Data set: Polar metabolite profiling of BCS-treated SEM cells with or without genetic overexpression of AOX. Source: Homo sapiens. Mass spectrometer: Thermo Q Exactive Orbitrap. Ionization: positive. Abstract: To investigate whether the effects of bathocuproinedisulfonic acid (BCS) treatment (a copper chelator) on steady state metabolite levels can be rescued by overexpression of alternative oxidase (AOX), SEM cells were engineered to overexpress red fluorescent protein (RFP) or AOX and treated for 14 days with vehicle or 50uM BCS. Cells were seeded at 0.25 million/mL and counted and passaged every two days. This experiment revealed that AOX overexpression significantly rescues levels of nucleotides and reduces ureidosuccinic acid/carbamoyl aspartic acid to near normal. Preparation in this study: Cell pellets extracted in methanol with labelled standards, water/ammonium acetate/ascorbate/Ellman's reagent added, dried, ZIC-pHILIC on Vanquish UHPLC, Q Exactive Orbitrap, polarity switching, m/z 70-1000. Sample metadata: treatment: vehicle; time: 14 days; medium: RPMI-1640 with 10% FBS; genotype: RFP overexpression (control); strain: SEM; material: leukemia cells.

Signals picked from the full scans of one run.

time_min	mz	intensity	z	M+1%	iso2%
8.98	225.071	4.2e5	-	-	-
8.98	398.030	4.1e5	-	-	-
8.98	173.055	3.9e5	-	-	-
8.98	523.046	3.8e5	-	-	-
8.98	387.033	3.7e5	-	-	-
8.98	209.076	3.6e5	-	-	-
8.98	398.015	3.3e5	-	-	-
8.98	611.079	2.9e5	-	-	-
8.98	208.044	2.9e5	-	-	-
8.98	203.066	2.7e5	-	-	-
8.98	399.030	2.5e5	-	-	-
8.98	266.086	2.2e5	-	-	-
8.98	263.075	2.2e5	-	-	-
8.98	84.042	2.1e5	-	-	-
8.98	176.055	1.8e5	-	-	-
8.98	284.096	1.8e5	-	-	-
8.98	101.016	1.7e5	-	-	-
8.98	305.057	1.5e5	-	-	-
8.98	245.065	1.4e5	-	-	-
8.98	376.065	1.4e5	-	-	-
8.98	377.986	1.4e5	-	-	-
8.98	758.071	1.3e5	-	-	-
8.98	508.052	1.2e5	-	-	-
8.98	207.047	1.0e5	-	-	-
8.98	83.270	8.5e4	-	-	-
8.98	104.103	6.2e4	-	-	-
9.01	501.064	5.2e5	1	25	13
9.01	414.057	4.8e5	1	35	105
9.01	773.067	4.5e5	1	20	33
9.01	376.049	2.9e5	-	-	-
9.01	168.011	2.8e5	-	-	-
9.01	324.090	2.4e5	-	-	-
9.01	127.021	2.2e5	-	-	-
9.01	296.096	1.5e5	-	-	-
9.01	321.091	1.5e5	-	-	-
9.01	144.029	1.1e5	-	-	-
9.01	303.080	1.1e5	-	-	-
9.01	488.232	9.8e4	-	-	-
9.01	314.107	8.8e4	-	-	-
9.01	287.047	8.2e4	-	-	-
9.01	300.200	8.1e4	-	-	-
9.01	207.060	7.0e4	-	-	-
9.01	131.162	6.4e4	-	-	-
9.01	406.112	5.4e4	-	-	-
9.03	338.340	6.5e5	1	31	-
9.03	278.085	5.3e5	-	-	-
9.03	190.034	4.4e5	-	-	-
9.03	206.065	4.0e5	-	-	-
9.03	146.044	4.0e5	-	-	-
9.03	293.097	3.2e5	-	-	-
9.03	333.568	2.8e5	-	-	-
9.03	389.009	2.7e5	-	-	-
9.03	144.040	2.7e5	-	-	-
9.03	626.074	2.6e5	-	-	-
9.03	115.039	2.5e5	-	-	-
9.03	273.018	2.5e5	-	-	-
9.03	418.959	2.3e5	-	-	-
9.03	322.075	2.2e5	-	-	-
9.03	405.207	2.2e5	-	-	-
9.03	146.980	2.2e5	-	-	-
9.03	350.070	2.1e5	-	-	-
9.03	275.086	2.1e5	-	-	-
9.03	195.052	1.8e5	-	-	-
9.03	751.084	1.7e5	-	-	-
9.03	270.053	1.6e5	-	-	-
9.03	861.104	1.5e5	-	-	-
9.03	568.053	1.5e5	-	-	-
9.03	143.048	1.4e5	-	-	-
9.03	504.551	1.2e5	-	-	-
9.03	182.026	1.2e5	-	-	-
9.03	247.092	1.1e5	-	-	-
9.03	164.055	1.1e5	-	-	-
9.03	277.102	1.1e5	-	-	-
9.03	131.033	9.2e4	-	-	-
9.03	127.019	8.4e4	-	-	-
9.03	118.050	8.2e4	-	-	-
9.03	139.018	7.9e4	-	-	-
9.03	335.013	7.7e4	-	-	-
9.03	168.068	7.0e4	-	-	-
9.03	178.159	6.3e4	-	-	-
9.03	396.111	6.2e4	-	-	-
9.05	85.028	6.7e5	-	-	-
9.05	144.982	5.7e5	-	-	-
9.05	156.029	5.2e5	-	-	-
9.05	167.048	3.7e5	-	-	-
9.05	351.053	3.2e5	-	-	-
9.05	97.028	2.8e5	-	-	-
9.05	500.053	2.3e5	-	-	-
9.05	485.073	2.2e5	-	-	-
9.05	108.011	2.1e5	-	-	-
9.05	214.995	2.0e5	-	-	-
9.05	736.095	1.9e5	-	-	-
9.05	476.067	1.6e5	-	-	-
9.05	293.040	1.5e5	-	-	-
9.05	449.035	1.2e5	-	-	-
9.05	154.049	9.0e4	-	-	-
9.05	384.074	8.6e4	-	-	-
9.08	218.065	2.5e5	-	-	-
9.08	310.038	2.1e5	-	-	-
9.08	128.034	2.1e5	-	-	-
9.08	240.047	1.9e5	-	-	-
9.08	218.995	1.5e5	-	-	-
9.08	633.062	1.1e5	-	-	-
9.08	419.108	1.1e5	-	-	-
9.10	72.080	4.8e5	-	-	-
9.10	92.016	2.8e5	-	-	-
9.10	375.051	2.5e5	-	-	-
9.10	502.029	1.4e5	-	-	-
9.10	415.006	1.4e5	-	-	-
9.10	101.016	1.1e5	-	-	-
9.10	170.045	1.1e5	-	-	-
9.10	516.030	1.0e5	-	-	-
9.10	562.097	8.9e4	-	-	-
9.10	437.089	8.8e4	-	-	-
9.10	157.013	7.9e4	-	-	-
9.13	435.017	5.9e5	-	-	-
9.13	413.035	4.4e5	-	-	-
9.13	395.024	2.9e5	-	-	-
9.13	272.042	2.6e5	-	-	-
9.13	248.034	2.6e5	-	-	-
9.13	374.038	1.7e5	-	-	-
9.13	258.519	1.3e5	-	-	-
9.13	175.005	1.2e5	-	-	-
9.13	367.147	1.0e5	-	-	-
9.13	313.010	8.1e4	-	-	-
9.15	146.092	6.2e5	-	-	-
9.15	363.060	4.3e5	-	-	-
9.15	588.082	2.3e5	-	-	-
9.15	182.057	2.2e5	-	-	-
9.15	171.054	1.8e5	-	-	-
9.15	593.038	1.6e5	-	-	-
9.15	374.128	1.5e5	-	-	-
9.15	102.091	1.0e5	-	-	-
9.15	115.094	9.9e4	-	-	-
9.15	288.117	7.3e4	-	-	-
9.18	430.062	5.4e5	-	-	-
9.18	742.086	2.8e5	-	-	-
9.18	393.080	2.4e5	-	-	-
9.18	385.041	2.4e5	-	-	-
9.18	377.026	2.0e5	-	-	-
9.18	391.045	1.9e5	-	-	-
9.18	258.053	1.9e5	-	-	-
9.18	284.529	1.7e5	-	-	-
9.18	125.071	1.4e5	-	-	-
9.18	554.111	1.1e5	-	-	-
9.20	232.081	6.6e5	-	-	-
9.20	136.061	6.2e5	-	-	-
9.20	147.064	2.5e5	-	-	-
9.20	80.049	1.5e5	-	-	-
9.23	220.081	2.5e5	-	-	-
9.23	112.039	2.0e5	-	-	-
9.23	178.122	2.0e5	-	-	-
9.23	436.020	9.0e4	-	-	-
9.25	551.072	6.1e5	1	34	-
9.25	102.127	4.3e5	-	-	-
9.25	372.042	4.2e5	2	35	-
9.25	507.124	2.6e5	-	-	-
9.25	75.031	2.0e5	-	-	-
9.25	258.071	1.8e5	-	-	-
9.25	276.039	1.6e5	-	-	-
9.25	120.055	1.2e5	-	-	-
9.28	848.123	6.6e5	-	-	-
9.28	85.052	3.5e5	-	-	-
9.28	391.016	3.0e5	-	-	-
9.28	431.559	2.0e5	-	-	-
9.28	570.071	1.4e5	-	-	-
9.30	73.789	3.9e5	-	-	-
9.30	158.153	3.8e5	-	-	-
9.30	200.068	2.1e5	-	-	-
9.30	124.087	2.1e5	-	-	-
9.30	386.090	2.1e5	-	-	-
9.30	847.125	1.6e5	-	-	-
9.30	73.788	1.2e5	-	-	-
9.30	140.034	1.0e5	-	-	-
9.32	123.055	6.4e5	-	-	-
9.32	410.071	4.7e5	-	-	-
9.32	90.091	3.8e5	-	-	-
9.32	216.062	3.2e5	-	-	-
9.32	364.054	3.1e5	2	39	-
9.32	321.091	2.4e5	-	-	-
9.32	190.118	2.3e5	-	-	-
9.32	368.046	1.9e5	-	-	-
9.32	360.148	1.6e5	-	-	-
9.32	89.059	1.5e5	-	-	-
9.32	552.098	1.2e5	-	-	-
9.32	240.047	1.1e5	-	-	-
9.32	176.055	9.8e4	-	-	-
9.32	73.028	9.4e4	-	-	-
9.35	301.112	4.2e5	-	-	-
9.35	483.106	2.3e5	-	-	-
9.35	173.091	1.3e5	-	-	-
9.35	124.039	1.1e5	-	-	-
9.35	553.069	9.9e4	-	-	-
9.37	155.042	5.9e5	-	-	-
9.37	365.103	5.2e5	-	-	-
9.37	265.111	4.1e5	-	-	-
9.37	416.065	4.1e5	-	-	-
9.37	157.060	3.9e5	-	-	-
9.37	317.076	2.4e5	-	-	-
9.37	70.028	2.1e5	-	-	-
